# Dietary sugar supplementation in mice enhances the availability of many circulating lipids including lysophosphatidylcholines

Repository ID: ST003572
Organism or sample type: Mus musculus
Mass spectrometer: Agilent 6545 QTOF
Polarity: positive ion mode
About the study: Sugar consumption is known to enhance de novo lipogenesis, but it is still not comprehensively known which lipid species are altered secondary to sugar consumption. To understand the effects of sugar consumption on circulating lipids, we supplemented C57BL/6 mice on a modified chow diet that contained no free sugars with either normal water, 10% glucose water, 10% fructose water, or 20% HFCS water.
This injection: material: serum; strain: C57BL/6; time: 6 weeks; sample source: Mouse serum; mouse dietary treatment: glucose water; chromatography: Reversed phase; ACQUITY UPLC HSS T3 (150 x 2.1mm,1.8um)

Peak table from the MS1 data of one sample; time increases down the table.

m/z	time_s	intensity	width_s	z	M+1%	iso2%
864.8	1400	5.2e2	5	-	-	-
440.4	1400	4.5e2	46	-	-	-
934.8	1401	5.6e2	7	1	65	-
795.7	1401	4.8e2	6	-	-	-
283.3	1401	9.6e2	10	-	-	-
849.7	1401	6.9e2	3	-	-	-
995.8	1401	5.6e2	12	-	-	-
986.7	1401	4.6e2	15	-	-	-
867.7	1401	4.1e2	5	-	-	-
985.7	1401	3.6e2	5	-	-	-
1013.7	1401	2.7e2	4	-	-	-
964.8	1401	2.6e2	8	-	-	-
1042.9	1402	1.3e3	5	1	72	-
977.8	1402	1.3e3	6	1	28	-
978.8	1402	1.1e3	6	-	-	-
1056.9	1402	5.4e2	6	1	80	-
919.8	1402	4.3e2	7	-	-	-
1000.8	1402	4.2e2	7	-	-	-
478.4	1402	3.5e2	5	-	-	-
1231.3	1403	6.9e2	6	-	-	-
660.5	1403	6.5e2	189	-	-	-
979.8	1404	4.6e2	9	-	-	-
936.6	1404	3.6e2	15	-	-	-
1202.3	1404	1.0e3	4	1	107	-
1230.3	1404	7.2e2	5	-	-	-
1229.3	1404	5.8e2	5	-	-	-
880.7	1404	3.9e2	3	-	-	-
1232.3	1405	4.7e2	4	1	77	-
893.7	1406	8.3e2	4	1	57	-
913.8	1406	3.4e2	5	-	-	-
482.4	1406	3.2e2	6	-	-	-
962.7	1406	6.7e2	5	1	41	-
1021.8	1406	5.4e2	9	1	61	-
934.9	1406	4.7e2	4	-	-	-
928.8	1407	5.5e2	11	-	-	-
884.8	1407	4.4e2	7	-	-	-
902.8	1407	3.9e2	12	-	-	-
914.8	1407	3.5e2	3	-	-	-
760.5	1408	5.0e2	210	-	-	-
910.8	1409	1.6e3	5	1	71	-
980.9	1409	1.3e3	3	-	-	-
943.7	1409	1.3e3	6	1	56	-
952.8	1409	7.9e2	4	-	-	-
338.3	1409	5.1e2	30	-	-	-
798.7	1409	3.9e2	5	-	-	-
987.7	1409	3.0e2	3	-	-	-
936.8	1409	8.9e2	5	1	63	-
978.8	1409	7.8e2	5	1	78	-
283.3	1409	7.7e2	3	-	-	-
964.8	1409	5.1e2	4	-	-	-
985.7	1409	4.6e2	6	-	-	-
577.5	1409	3.7e2	4	-	-	-
885.8	1409	2.9e2	3	-	-	-
1012.7	1410	6.8e2	7	1	68	-
714.6	1410	3.7e2	10	-	-	-
963.8	1410	3.3e2	6	-	-	-
808.7	1410	5.4e2	6	1	61	-
832.7	1410	3.6e2	3	-	-	-
429.4	1411	4.7e2	7	-	-	-
1038.7	1411	3.9e2	5	-	-	-
996.8	1411	3.8e2	6	-	-	-
754.7	1411	3.7e2	5	-	-	-
893.7	1411	3.2e2	2	-	-	-
834.8	1411	8.7e2	7	1	58	-
704.5	1411	5.1e2	61	-	-	-
971.7	1411	4.0e2	13	-	-	-
755.7	1411	3.3e2	3	-	-	-
1004.9	1412	4.8e2	4	1	73	-
878.8	1412	3.8e2	5	-	-	-
1011.7	1412	3.7e2	4	-	-	-
905.8	1412	3.3e2	4	-	-	-
526.4	1412	2.8e2	4	-	-	-
515.4	1412	7.4e2	20	-	-	-
1045.9	1412	3.1e2	7	-	-	-
478.4	1412	3.0e2	5	-	-	-
528.6	1413	3.9e2	4	-	-	-
989.8	1413	5.2e2	11	-	-	-
860.8	1414	1.4e3	6	1	77	23
865.7	1414	3.7e2	3	-	-	-
1126.0	1414	2.9e2	3	-	-	-
501.4	1414	1.6e3	6	-	-	-
988.9	1414	7.4e2	4	1	89	-
284.3	1414	3.4e2	29	-	-	-
864.5	1414	2.8e2	8	-	-	-
283.3	1415	1.0e3	5	-	-	-
529.5	1415	2.9e2	6	-	-	-
886.8	1415	8.0e2	7	1	80	-
1278.4	1416	1.1e3	4	1	56	-
1276.4	1416	7.6e2	4	1	100	-
1303.4	1416	6.3e2	5	1	104	-
997.8	1416	4.3e2	4	-	-	-
482.4	1416	2.9e2	5	-	-	-
920.7	1417	5.4e2	8	-	-	-
940.8	1417	3.6e2	3	-	-	-
672.4	1417	3.5e2	11	-	-	-
888.8	1417	3.0e2	3	-	-	-
1014.7	1418	5.2e2	5	-	-	-
980.8	1418	5.1e2	6	-	-	-
966.8	1418	4.3e2	5	-	-	-
987.7	1418	3.7e2	5	-	-	-
988.7	1418	6.4e2	10	-	-	-
1000.8	1418	4.7e2	8	1	76	-
985.9	1418	4.6e2	3	-	-	-
893.8	1419	1.1e3	2	-	-	-
945.7	1419	9.1e2	5	1	70	-
283.3	1419	8.2e2	4	-	-	-
955.9	1419	3.7e2	3	-	-	-
936.8	1419	6.5e2	4	-	-	-
748.5	1419	4.5e2	31	-	-	-
981.9	1419	4.1e2	6	-	-	-
734.6	1420	4.6e2	4	1	64	-
857.7	1420	4.1e2	8	-	-	-
906.8	1420	1.4e3	4	-	-	-
1157.0	1420	1.2e3	4	1	71	-
827.7	1420	8.2e2	3	1	55	-
869.7	1420	5.5e2	5	-	-	-
852.7	1420	3.5e2	2	-	-	-
911.7	1420	2.9e2	4	-	-	-
796.7	1421	7.3e2	5	1	50	-
686.6	1421	4.9e2	5	-	-	-
890.8	1421	3.7e2	4	-	-	-
1055.9	1421	7.4e2	4	1	96	-
870.7	1421	4.9e2	3	-	-	-
889.8	1421	3.3e2	4	-	-	-
1172.9	1421	3.0e2	3	-	-	-
812.7	1422	7.6e2	5	-	-	-
549.5	1422	6.1e2	4	-	-	-
905.8	1422	6.0e2	7	-	-	-
938.7	1422	5.8e2	9	1	71	-
1047.9	1423	2.8e2	3	-	-	-
973.9	1423	8.8e2	3	-	-	-
947.7	1423	7.1e2	8	-	-	-
813.7	1423	4.6e2	5	-	-	-
575.5	1424	1.6e3	6	1	45	-
904.8	1424	1.4e3	8	-	-	-
577.5	1424	1.0e3	7	1	46	-
601.5	1424	1.3e3	6	1	39	-
916.8	1424	9.8e2	6	-	-	-
896.7	1424	7.3e2	8	1	43	-
915.8	1425	7.1e2	8	-	-	-
603.5	1425	6.8e2	6	-	-	-
973.9	1425	1.5e3	5	-	-	-
913.8	1425	5.1e2	6	-	-	-
941.8	1425	3.8e2	9	-	-	-
672.4	1425	3.0e2	4	-	-	-
895.7	1426	1.4e3	6	-	-	-
1351.4	1426	8.2e2	4	1	111	-
882.8	1426	6.6e2	9	-	-	-
478.4	1426	3.7e2	21	-	-	-
964.7	1426	9.2e2	8	1	70	-
921.7	1426	7.0e2	12	1	66	-
1350.4	1426	5.7e2	4	-	-	-
1098.9	1426	3.6e2	4	1	84	-
1381.4	1426	3.1e2	3	-	-	-
700.5	1426	2.6e2	5	-	-	-
1378.4	1427	5.8e2	4	1	93	-
1377.4	1427	4.2e2	4	-	-	-
283.3	1427	1.1e3	7	-	-	-
912.8	1427	7.7e2	7	-	-	-
963.7	1427	3.7e2	3	-	-	-
1380.4	1428	4.9e2	4	-	-	-
957.9	1428	4.4e2	2	-	-	-
936.9	1428	3.9e2	3	-	-	-
974.9	1428	3.4e2	2	-	-	-
1047.9	1428	3.9e2	3	-	-	-
938.8	1428	3.7e2	4	-	-	-
717.6	1428	2.8e2	2	-	-	-
975.8	1429	1.1e3	5	-	-	-
504.4	1429	4.0e2	4	-	-	-
836.8	1430	1.2e3	4	1	52	-
515.4	1430	6.9e2	7	-	-	-
487.4	1430	4.2e2	31	-	-	-
880.8	1430	3.3e2	4	-	-	-
956.8	1430	1.2e3	5	-	-	-
810.8	1430	5.0e2	7	-	-	-
989.9	1430	4.4e2	4	1	96	-
1035.9	1430	5.9e2	6	-	-	-
1046.9	1430	4.2e2	12	-	-	-
529.4	1430	3.6e2	14	-	-	-
836.8	1431	1.2e3	3	1	53	-
256.3	1431	9.6e2	60	-	-	-
868.7	1431	4.7e2	5	-	-	-
907.9	1431	4.0e2	5	-	-	-
933.9	1432	1.5e3	6	-	-	-
283.3	1432	8.1e2	5	-	-	-
893.7	1432	6.2e2	3	1	87	-
381.4	1432	8.3e2	6	-	-	-
957.8	1432	7.2e2	10	-	-	-
867.7	1432	6.8e2	6	-	-	-
956.9	1432	3.1e2	4	-	-	-
515.4	1433	5.8e2	4	1	53	-
728.6	1433	3.4e2	3	-	-	-
662.6	1433	3.2e2	4	-	-	-
211.2	1433	4.2e2	7	-	-	-
1036.9	1434	6.1e2	10	-	-	-
1453.4	1434	4.6e2	2	-	-	-
672.4	1434	2.9e2	5	-	-	-
727.6	1434	1.0e3	7	-	-	-
955.8	1434	5.7e2	9	-	-	-
990.7	1434	4.7e2	11	-	-	-
